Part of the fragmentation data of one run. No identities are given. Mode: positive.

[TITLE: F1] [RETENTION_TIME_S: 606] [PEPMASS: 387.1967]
mz	I(rel)
90.978	7.1
216.917	4.3
283.148	4.1
341.186	10.1
342.951	3.2
372.258	4.3
384.977	4.6
385.166	4.6
385.256	30.5
387.198	100.0
//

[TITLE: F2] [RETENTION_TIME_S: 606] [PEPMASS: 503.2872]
mz	I(rel)
319.210	6.9
399.232	8.0
457.271	17.4
500.336	8.0
500.392	7.4
500.480	13.7
501.282	7.4
501.331	7.4
501.482	8.1
503.281	100.0
//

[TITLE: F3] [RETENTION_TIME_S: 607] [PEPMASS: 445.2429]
mz	I(rel)
100.117	3.8
201.111	3.9
226.122	4.7
258.042	5.9
399.226	13.4
411.005	3.9
443.182	4.7
443.295	17.3
443.334	20.4
445.239	100.0
//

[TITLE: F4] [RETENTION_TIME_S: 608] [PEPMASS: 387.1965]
mz	I(rel)
82.942	3.9
175.146	3.1
216.915	6.2
220.058	3.3
231.987	5.1
341.194	10.1
371.230	5.5
385.160	8.1
385.257	29.5
387.199	100.0
//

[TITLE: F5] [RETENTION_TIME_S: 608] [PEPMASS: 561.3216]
mz	I(rel)
183.059	6.2
282.276	7.8
310.309	8.8
327.339	7.3
467.251	6.5
515.322	10.9
558.504	6.1
559.379	89.9
559.523	20.1
561.323	100.0
//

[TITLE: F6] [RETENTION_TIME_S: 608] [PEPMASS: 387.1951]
mz	I(rel)
155.140	5.5
190.895	4.4
193.091	4.4
252.968	4.2
325.671	5.5
329.289	5.3
341.194	6.8
343.217	5.3
385.262	11.6
387.198	100.0
//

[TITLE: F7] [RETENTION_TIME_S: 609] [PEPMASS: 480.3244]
mz	I(rel)
98.985	35.7
166.053	25.0
227.194	28.6
255.147	25.0
299.205	31.0
311.131	70.2
332.948	23.8
435.104	45.2
478.325	39.3
480.326	100.0
//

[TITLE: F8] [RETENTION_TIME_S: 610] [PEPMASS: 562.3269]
mz	I(rel)
282.281	17.2
299.299	9.6
310.312	16.4
515.322	16.8
559.380	100.0
559.523	17.6
560.332	12.3
560.388	41.0
560.515	15.6
562.327	45.9
//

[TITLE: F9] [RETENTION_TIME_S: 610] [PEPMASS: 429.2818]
mz	I(rel)
89.063	7.0
90.975	5.9
207.130	6.4
259.127	7.7
355.220	8.4
371.279	6.4
427.223	8.0
427.256	8.2
427.304	100.0
429.284	45.9
//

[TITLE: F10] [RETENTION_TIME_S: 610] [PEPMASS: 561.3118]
mz	I(rel)
124.084	8.6
133.085	12.4
210.121	16.4
221.137	7.8
282.276	7.8
352.808	8.6
399.264	8.1
515.325	9.7
559.382	100.0
559.524	48.1
//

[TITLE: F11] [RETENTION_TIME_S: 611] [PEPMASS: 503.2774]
mz	I(rel)
84.043	9.0
353.233	6.5
411.277	6.5
438.211	6.5
457.275	10.4
500.479	18.0
501.294	10.4
501.385	16.6
501.516	9.0
503.280	100.0
//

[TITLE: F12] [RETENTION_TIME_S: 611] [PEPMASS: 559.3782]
mz	I(rel)
87.041	21.2
124.083	11.7
203.126	6.5
341.657	5.5
469.312	6.4
515.327	11.9
516.317	7.8
556.528	7.4
557.370	7.1
559.382	100.0
//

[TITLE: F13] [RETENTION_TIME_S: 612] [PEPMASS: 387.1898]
mz	I(rel)
111.043	12.3
125.018	9.5
207.020	7.9
304.972	8.3
318.984	9.1
341.192	28.5
342.198	10.7
371.216	8.7
385.216	16.6
385.255	100.0
//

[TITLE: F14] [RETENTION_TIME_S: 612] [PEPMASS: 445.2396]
mz	I(rel)
87.078	5.3
137.098	3.2
234.926	7.0
358.957	3.6
377.321	4.7
399.235	17.6
400.257	5.3
442.770	3.4
443.326	14.2
445.240	100.0
//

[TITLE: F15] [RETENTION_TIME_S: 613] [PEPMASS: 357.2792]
mz	I(rel)
81.068	59.3
107.085	62.7
163.144	64.4
173.140	59.3
228.953	62.7
237.163	54.2
248.179	64.4
261.191	67.8
355.247	100.0
355.277	84.7
//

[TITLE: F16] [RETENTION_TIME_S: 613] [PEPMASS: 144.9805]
mz	I(rel)
121.965	100.0
131.961	29.7
132.172	2.7
144.982	21.6
//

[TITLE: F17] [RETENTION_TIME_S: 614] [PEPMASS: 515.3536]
mz	I(rel)
98.981	6.8
267.151	6.4
288.263	5.1
411.268	4.9
415.845	5.3
469.296	5.3
493.823	5.5
512.462	5.3
513.600	5.7
515.357	100.0
//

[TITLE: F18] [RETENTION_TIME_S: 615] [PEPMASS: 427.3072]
mz	I(rel)
164.116	6.8
209.051	6.2
224.114	5.1
239.149	4.4
283.118	4.6
283.313	4.2
325.114	5.9
349.421	8.1
425.064	5.1
427.302	100.0
//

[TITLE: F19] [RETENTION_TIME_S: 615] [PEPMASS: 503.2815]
mz	I(rel)
115.077	8.4
168.076	6.4
365.270	6.6
366.271	7.1
399.236	11.4
457.276	13.9
500.484	19.8
501.348	9.8
501.487	6.1
503.283	100.0
//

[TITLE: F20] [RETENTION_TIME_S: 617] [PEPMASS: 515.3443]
mz	I(rel)
101.060	37.4
227.835	45.8
270.995	56.6
401.121	31.3
467.311	30.1
511.901	37.4
512.434	36.2
512.489	30.1
512.538	43.4
513.363	100.0
//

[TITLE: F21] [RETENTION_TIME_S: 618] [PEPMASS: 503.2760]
mz	I(rel)
251.248	19.1
331.206	27.0
339.248	21.4
411.220	20.6
457.280	29.4
459.327	28.6
478.045	23.0
500.482	84.1
501.377	49.2
501.490	100.0
//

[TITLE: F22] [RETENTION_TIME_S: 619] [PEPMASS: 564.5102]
mz	I(rel)
245.223	15.7
282.280	24.4
310.306	10.8
417.307	9.6
457.282	9.6
515.326	10.8
527.396	15.7
561.322	70.9
561.391	20.6
562.329	100.0
//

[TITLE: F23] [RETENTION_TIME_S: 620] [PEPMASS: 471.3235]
mz	I(rel)
119.086	6.0
123.043	5.2
397.253	5.2
406.753	9.3
410.199	5.0
468.222	5.2
469.200	6.6
469.365	5.4
469.431	6.2
471.330	100.0
//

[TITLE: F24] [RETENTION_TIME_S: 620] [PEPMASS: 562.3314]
mz	I(rel)
282.286	11.0
457.282	10.1
515.330	11.6
516.328	11.0
559.382	100.0
559.520	41.4
559.866	12.1
560.391	14.3
560.516	21.5
562.329	45.0
//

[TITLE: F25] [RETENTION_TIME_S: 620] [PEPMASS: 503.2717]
mz	I(rel)
98.984	22.4
134.057	28.8
166.101	22.4
283.267	25.6
455.266	27.2
455.415	25.6
458.277	46.4
500.489	49.6
501.357	100.0
501.497	19.2
//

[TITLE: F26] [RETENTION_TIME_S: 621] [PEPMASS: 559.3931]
mz	I(rel)
125.083	46.9
140.043	48.4
245.220	45.3
311.294	56.3
474.268	62.5
515.325	43.7
533.243	68.8
556.367	100.0
557.368	67.2
557.446	59.3
//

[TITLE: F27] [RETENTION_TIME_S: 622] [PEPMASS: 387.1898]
mz	I(rel)
89.060	24.6
117.088	22.9
272.118	16.4
306.889	16.4
341.188	16.4
344.098	22.1
380.782	13.1
385.263	100.0
385.333	18.0
//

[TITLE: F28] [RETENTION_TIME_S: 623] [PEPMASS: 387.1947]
mz	I(rel)
107.075	6.4
133.083	7.3
284.148	6.7
323.157	4.7
341.191	16.2
342.190	4.0
369.198	7.3
383.431	4.9
385.258	19.6
387.199	100.0
//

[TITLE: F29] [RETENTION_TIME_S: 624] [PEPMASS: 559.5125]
mz	I(rel)
87.040	6.5
131.071	5.2
199.022	7.4
200.207	5.8
399.235	6.7
477.995	4.8
515.292	5.6
515.332	7.0
530.241	5.6
559.516	100.0
//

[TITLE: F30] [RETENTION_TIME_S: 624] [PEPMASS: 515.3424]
mz	I(rel)
133.091	58.3
171.133	53.3
213.053	43.3
322.964	41.7
361.143	46.7
469.318	100.0
512.366	48.3
512.420	58.3
513.373	51.7
513.785	45.0
//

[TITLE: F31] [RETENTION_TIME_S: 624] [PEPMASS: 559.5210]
mz	I(rel)
87.045	9.8
203.126	5.6
256.122	5.9
299.148	7.3
457.283	7.7
469.311	11.3
515.322	20.7
516.322	16.9
557.383	9.0
559.517	100.0
//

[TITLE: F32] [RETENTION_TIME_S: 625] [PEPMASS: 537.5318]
mz	I(rel)
270.156	7.6
281.268	7.8
281.296	17.5
282.277	100.0
283.285	21.8
284.289	6.1
299.306	17.8
478.039	6.8
535.311	14.2
537.539	37.4
//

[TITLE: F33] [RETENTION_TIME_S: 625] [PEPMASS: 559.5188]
mz	I(rel)
87.042	5.4
190.046	2.4
282.242	2.6
457.287	4.1
473.292	3.1
515.328	9.7
516.324	2.7
523.447	2.4
556.366	4.2
559.519	100.0
//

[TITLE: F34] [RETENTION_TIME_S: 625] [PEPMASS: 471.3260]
mz	I(rel)
85.105	9.6
98.992	8.6
158.963	10.0
236.159	6.8
293.137	7.2
334.277	6.3
363.664	10.0
383.305	7.9
427.277	6.3
471.329	100.0
//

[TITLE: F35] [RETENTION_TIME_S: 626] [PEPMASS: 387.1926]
mz	I(rel)
132.985	15.8
137.136	19.4
166.093	18.0
209.773	25.2
236.992	15.1
283.154	17.3
285.155	18.7
341.198	18.7
380.004	19.4
385.256	100.0
//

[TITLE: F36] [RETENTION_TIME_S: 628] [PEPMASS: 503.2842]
mz	I(rel)
168.066	5.2
186.993	5.0
388.365	4.5
399.234	6.0
437.785	4.9
457.278	8.2
500.480	20.9
501.379	4.6
501.503	10.2
503.285	100.0
//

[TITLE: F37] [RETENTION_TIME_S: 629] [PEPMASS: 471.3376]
mz	I(rel)
127.097	61.6
160.960	66.7
208.133	87.2
259.152	74.4
304.117	100.0
468.990	51.3
469.245	41.0
469.300	48.7
//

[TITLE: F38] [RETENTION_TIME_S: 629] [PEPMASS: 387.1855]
mz	I(rel)
103.029	18.5
283.155	11.9
329.152	13.2
341.186	37.1
385.204	15.9
385.252	100.0
385.285	47.7
//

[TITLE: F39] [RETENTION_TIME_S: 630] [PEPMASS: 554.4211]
mz	I(rel)
85.102	26.9
133.090	25.8
203.121	31.2
206.140	29.0
261.171	36.5
314.295	35.5
551.291	29.0
551.625	29.0
552.813	31.2
554.422	100.0
//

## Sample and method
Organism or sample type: Homo sapiens
Acquired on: maXis
Study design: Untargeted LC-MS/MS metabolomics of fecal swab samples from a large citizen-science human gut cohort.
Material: feces
Extract: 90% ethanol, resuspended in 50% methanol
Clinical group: unhealthy (not otherwise specified)
Data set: AmericanGut3K dataset
